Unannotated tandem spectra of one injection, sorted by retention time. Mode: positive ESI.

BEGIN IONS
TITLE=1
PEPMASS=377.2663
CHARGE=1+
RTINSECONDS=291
195.147 999
359.287 386
319.159 167
177.022 114
331.322 97
89.003 95
133.087 74
271.170 74
333.267 61
360.124 48
END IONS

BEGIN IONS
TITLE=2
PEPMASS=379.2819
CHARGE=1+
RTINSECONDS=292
287.172 999
361.256 487
319.262 379
269.133 309
323.178 235
320.151 107
189.219 100
203.213 95
209.123 79
175.128 78
END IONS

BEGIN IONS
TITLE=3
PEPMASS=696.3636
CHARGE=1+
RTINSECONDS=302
592.984 999
678.536 673
679.258 592
638.467 431
628.425 395
611.253 357
423.190 327
577.822 316
397.275 262
422.403 261
END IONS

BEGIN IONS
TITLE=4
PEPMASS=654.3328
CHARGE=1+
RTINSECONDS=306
637.194 999
546.294 238
349.143 119
547.394 77
465.263 60
351.122 41
END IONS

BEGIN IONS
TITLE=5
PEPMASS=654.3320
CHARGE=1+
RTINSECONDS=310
637.176 999
546.241 218
349.160 151
547.358 65
351.303 58
350.245 46
END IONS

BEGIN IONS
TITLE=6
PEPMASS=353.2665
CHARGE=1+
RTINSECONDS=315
335.199 999
279.247 456
297.161 213
287.214 196
321.229 172
135.101 160
265.139 159
325.156 157
187.121 145
310.957 141
END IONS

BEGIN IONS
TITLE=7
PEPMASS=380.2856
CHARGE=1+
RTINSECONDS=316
321.182 999
320.260 278
362.029 220
339.101 155
337.952 70
324.021 66
312.007 44
END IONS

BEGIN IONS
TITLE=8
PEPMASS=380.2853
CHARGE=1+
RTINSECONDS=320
321.252 999
362.315 191
320.343 117
338.370 87
339.121 52
END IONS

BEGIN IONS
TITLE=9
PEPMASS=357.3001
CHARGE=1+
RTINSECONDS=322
265.134 999
339.216 961
283.061 579
247.180 286
269.014 44
END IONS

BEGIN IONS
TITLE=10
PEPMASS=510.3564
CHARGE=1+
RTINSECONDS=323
492.199 999
341.277 155
169.955 154
END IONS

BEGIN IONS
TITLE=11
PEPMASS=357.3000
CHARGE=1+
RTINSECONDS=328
339.221 999
265.149 959
283.072 628
247.175 257
296.342 126
268.969 63
297.292 41
END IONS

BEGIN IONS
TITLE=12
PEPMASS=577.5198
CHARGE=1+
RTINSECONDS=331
321.162 999
265.166 449
559.344 128
247.291 120
239.058 115
313.286 108
560.127 83
519.104 65
221.052 60
355.066 49
END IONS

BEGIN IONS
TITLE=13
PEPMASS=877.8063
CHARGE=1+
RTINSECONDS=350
578.467 999
577.444 688
604.432 544
603.481 366
860.572 264
599.440 96
809.159 58
327.280 55
573.418 53
859.494 46
END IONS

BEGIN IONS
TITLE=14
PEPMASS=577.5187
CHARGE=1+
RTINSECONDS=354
321.194 999
265.197 318
239.101 135
247.231 60
313.305 58
221.122 55
559.362 54
560.188 41
END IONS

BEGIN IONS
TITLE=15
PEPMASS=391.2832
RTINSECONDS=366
148.907 999
279.026 346
167.008 228
113.001 128
373.294 109
END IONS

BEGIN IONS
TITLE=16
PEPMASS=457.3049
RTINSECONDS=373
172.934 999
399.076 624
341.113 153
114.860 145
155.908 123
131.891 101
401.167 87
END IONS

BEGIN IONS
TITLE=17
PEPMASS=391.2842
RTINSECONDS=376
148.922 999
278.923 356
166.887 262
113.045 157
260.130 79
260.848 78
373.168 75
END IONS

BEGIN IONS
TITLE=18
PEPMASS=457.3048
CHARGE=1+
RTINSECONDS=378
172.932 999
399.187 411
114.854 154
155.925 139
131.899 136
341.179 52
401.142 45
END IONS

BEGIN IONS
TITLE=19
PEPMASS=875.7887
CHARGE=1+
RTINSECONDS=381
858.730 999
602.408 965
576.359 785
578.432 592
601.490 531
575.564 469
604.588 298
577.407 281
857.876 146
603.513 108
END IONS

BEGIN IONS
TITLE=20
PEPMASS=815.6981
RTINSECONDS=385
183.931 999
747.356 199
630.568 193
797.495 137
763.141 93
531.314 82
548.045 78
754.404 75
757.234 63
END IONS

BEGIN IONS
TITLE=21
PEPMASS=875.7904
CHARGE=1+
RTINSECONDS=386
858.620 999
602.563 871
576.552 548
575.444 404
601.495 313
578.383 296
604.547 274
576.000 159
577.503 150
652.278 76
END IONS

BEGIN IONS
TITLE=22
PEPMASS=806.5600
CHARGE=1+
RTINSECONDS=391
788.317 999
738.123 206
184.125 186
464.318 149
797.001 85
747.725 79
623.591 50
699.770 40
END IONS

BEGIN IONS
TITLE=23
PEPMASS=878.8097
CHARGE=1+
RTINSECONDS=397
579.553 999
605.540 777
577.444 616
578.445 599
604.404 536
749.033 236
693.002 195
860.529 173
810.654 133
742.389 121
END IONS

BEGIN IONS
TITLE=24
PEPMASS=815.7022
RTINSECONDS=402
184.114 999
757.273 680
797.545 306
730.825 157
555.498 82
546.410 71
757.866 67
407.129 65
END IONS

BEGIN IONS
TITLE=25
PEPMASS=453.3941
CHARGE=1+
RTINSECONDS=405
182.967 999
197.014 936
109.069 692
123.090 407
435.250 156
367.366 116
179.132 90
165.166 73
408.417 61
395.293 49
END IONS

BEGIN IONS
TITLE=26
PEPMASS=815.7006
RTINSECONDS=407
184.092 999
757.346 891
797.374 459
755.165 116
747.454 102
796.044 59
499.138 57
674.598 54
769.149 53
284.228 50
END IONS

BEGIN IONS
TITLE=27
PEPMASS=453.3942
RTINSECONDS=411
183.014 999
108.976 747
197.152 737
123.074 385
435.362 203
367.239 125
179.185 97
137.138 67
411.280 40
END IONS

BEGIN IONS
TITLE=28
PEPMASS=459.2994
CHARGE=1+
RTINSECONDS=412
174.942 999
401.221 371
157.983 160
116.949 159
133.954 140
173.034 81
173.946 78
329.243 46
391.127 42
END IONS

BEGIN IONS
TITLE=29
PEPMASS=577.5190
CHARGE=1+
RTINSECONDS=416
265.287 999
247.281 444
239.147 324
313.317 315
321.296 184
560.292 177
503.538 165
559.277 146
354.992 137
221.133 136
END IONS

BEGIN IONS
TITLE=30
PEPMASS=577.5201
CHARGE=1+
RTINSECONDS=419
265.204 999
313.212 284
239.131 250
321.369 240
560.255 160
149.064 160
247.275 156
221.062 149
559.338 133
355.126 111
END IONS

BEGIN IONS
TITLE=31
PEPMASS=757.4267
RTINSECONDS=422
286.852 999
697.486 394
699.608 389
739.458 336
550.768 247
745.686 240
698.404 181
738.867 157
557.056 126
535.313 115
END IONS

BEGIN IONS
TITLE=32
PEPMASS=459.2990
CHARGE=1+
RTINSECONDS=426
174.932 999
401.229 455
133.845 184
157.996 151
329.224 71
173.014 69
174.058 52
END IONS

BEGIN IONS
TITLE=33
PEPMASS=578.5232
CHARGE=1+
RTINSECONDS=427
560.522 999
265.273 902
266.287 635
185.153 321
280.944 244
221.139 244
561.236 217
314.278 207
532.093 205
222.083 182
END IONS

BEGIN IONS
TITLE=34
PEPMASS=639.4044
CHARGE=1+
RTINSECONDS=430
454.435 999
453.397 253
621.390 127
184.079 77
339.356 62
END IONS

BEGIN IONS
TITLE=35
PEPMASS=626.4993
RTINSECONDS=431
264.213 999
446.292 376
465.344 344
464.256 143
448.514 92
327.284 65
END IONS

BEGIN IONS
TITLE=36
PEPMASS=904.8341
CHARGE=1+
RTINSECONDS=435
887.329 999
605.530 739
577.461 704
599.393 513
631.711 493
817.536 171
633.683 115
603.491 82
829.044 75
406.961 75
END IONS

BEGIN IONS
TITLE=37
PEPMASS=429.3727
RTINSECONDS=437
340.969 999
164.993 757
411.237 227
205.147 192
401.377 134
163.002 114
358.662 87
219.117 74
173.071 70
177.134 65
END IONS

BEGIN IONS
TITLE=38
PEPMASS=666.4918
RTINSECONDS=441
453.417 999
648.512 549
486.452 509
504.581 441
183.959 211
367.311 201
575.584 181
621.064 143
659.815 115
199.088 104
END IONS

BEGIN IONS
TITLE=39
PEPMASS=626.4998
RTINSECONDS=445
264.206 999
446.313 356
465.433 228
464.387 124
448.421 109
327.370 69
609.335 43
END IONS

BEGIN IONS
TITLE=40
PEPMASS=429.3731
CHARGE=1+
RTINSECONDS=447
164.989 999
340.959 963
205.015 203
411.305 201
163.007 161
401.280 153
219.092 130
172.929 74
191.172 70
358.720 67
END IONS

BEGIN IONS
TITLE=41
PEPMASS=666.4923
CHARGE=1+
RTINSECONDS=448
486.539 999
648.580 998
453.243 876
649.476 783
504.495 734
367.324 629
184.037 365
621.314 321
598.912 306
597.595 190
END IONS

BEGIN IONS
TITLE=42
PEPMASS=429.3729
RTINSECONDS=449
164.984 999
340.957 916
411.242 218
401.280 204
205.064 203
163.061 156
218.966 93
191.133 90
358.663 86
177.016 67
END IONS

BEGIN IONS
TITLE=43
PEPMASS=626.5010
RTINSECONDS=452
264.220 999
446.318 413
465.353 202
464.394 186
448.405 103
327.179 46
END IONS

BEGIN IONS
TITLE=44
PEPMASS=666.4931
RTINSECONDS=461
486.466 999
648.516 603
504.435 314
598.172 227
649.311 175
453.359 158
393.375 143
621.166 141
505.221 137
631.149 104
END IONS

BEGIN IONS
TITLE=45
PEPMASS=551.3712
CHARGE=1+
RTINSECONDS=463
351.179 999
407.311 605
532.898 137
239.179 116
201.146 80
504.994 74
493.505 64
483.084 55
532.291 55
313.370 50
END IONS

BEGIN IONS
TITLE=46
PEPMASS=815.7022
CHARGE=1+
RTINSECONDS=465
184.083 999
797.563 538
703.385 114
630.497 110
762.906 69
736.586 69
715.540 68
461.268 59
733.309 58
258.224 50
END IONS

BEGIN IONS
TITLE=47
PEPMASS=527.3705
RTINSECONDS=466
383.246 999
327.228 833
510.276 742
509.084 217
459.180 112
386.267 93
508.548 77
445.545 44
424.688 42
END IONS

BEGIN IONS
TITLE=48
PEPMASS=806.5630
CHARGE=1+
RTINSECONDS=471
788.498 999
464.503 539
184.053 352
747.518 209
621.359 160
721.904 115
771.047 101
770.499 99
665.411 80
737.408 76
END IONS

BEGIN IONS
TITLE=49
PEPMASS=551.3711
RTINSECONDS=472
351.172 999
407.286 285
239.076 140
534.063 69
533.086 59
END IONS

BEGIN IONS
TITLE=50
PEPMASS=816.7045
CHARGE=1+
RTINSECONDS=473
798.516 999
184.005 873
185.128 124
282.824 98
493.403 73
643.327 70
748.956 61
505.499 61
631.494 57
227.224 55
END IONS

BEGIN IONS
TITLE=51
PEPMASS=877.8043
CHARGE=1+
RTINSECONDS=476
578.445 999
577.408 654
604.566 590
603.478 512
860.841 157
860.237 132
602.960 48
809.520 43
END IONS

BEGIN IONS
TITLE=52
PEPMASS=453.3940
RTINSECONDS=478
182.955 999
197.130 700
108.964 581
123.072 445
165.130 154
435.343 121
384.853 53
368.975 51
140.966 46
253.242 41
END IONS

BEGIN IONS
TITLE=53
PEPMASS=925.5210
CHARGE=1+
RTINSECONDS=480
907.522 999
651.561 425
871.728 336
908.036 318
579.646 302
625.323 221
603.451 200
592.588 186
627.545 179
272.326 166
END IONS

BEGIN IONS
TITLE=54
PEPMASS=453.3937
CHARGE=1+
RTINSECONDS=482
183.013 999
197.058 845
108.970 833
123.038 391
384.850 79
435.267 73
411.098 49
137.146 43
257.269 42
END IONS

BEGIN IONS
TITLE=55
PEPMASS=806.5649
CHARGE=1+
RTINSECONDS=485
788.417 999
464.419 322
184.080 174
482.168 69
481.453 41
747.371 41
END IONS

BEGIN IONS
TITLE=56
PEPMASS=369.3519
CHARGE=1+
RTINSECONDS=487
243.109 999
161.122 761
135.005 597
233.157 579
287.158 540
203.085 531
147.010 527
257.186 522
259.128 514
215.150 464
END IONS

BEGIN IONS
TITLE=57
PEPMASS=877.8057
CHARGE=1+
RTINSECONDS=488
578.479 999
604.568 724
577.445 632
603.442 322
860.402 230
END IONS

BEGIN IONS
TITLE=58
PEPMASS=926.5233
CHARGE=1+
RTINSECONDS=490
908.671 999
626.846 309
578.613 151
890.920 139
890.364 135
706.222 109
604.641 105
798.326 101
653.136 82
501.320 70
END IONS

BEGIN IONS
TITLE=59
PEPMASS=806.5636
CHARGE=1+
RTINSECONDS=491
788.333 999
464.307 388
184.113 336
719.552 104
482.224 103
639.686 70
670.505 68
421.239 55
207.772 54
772.767 53
END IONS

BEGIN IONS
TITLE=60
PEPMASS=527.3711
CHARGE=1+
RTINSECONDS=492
383.217 999
327.139 710
509.431 301
510.389 190
201.114 138
458.974 119
END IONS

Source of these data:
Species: Mus musculus
MS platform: LTQ-FT Thermo Scientific
Sample: method: phospholipid positive mode LC-MS, FT-ICR; treatment: fed high-fat diet; genotype: wild type; material: hepatocyte lipid droplets
Title: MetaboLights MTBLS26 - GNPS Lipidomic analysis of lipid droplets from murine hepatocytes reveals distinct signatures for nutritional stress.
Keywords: murine
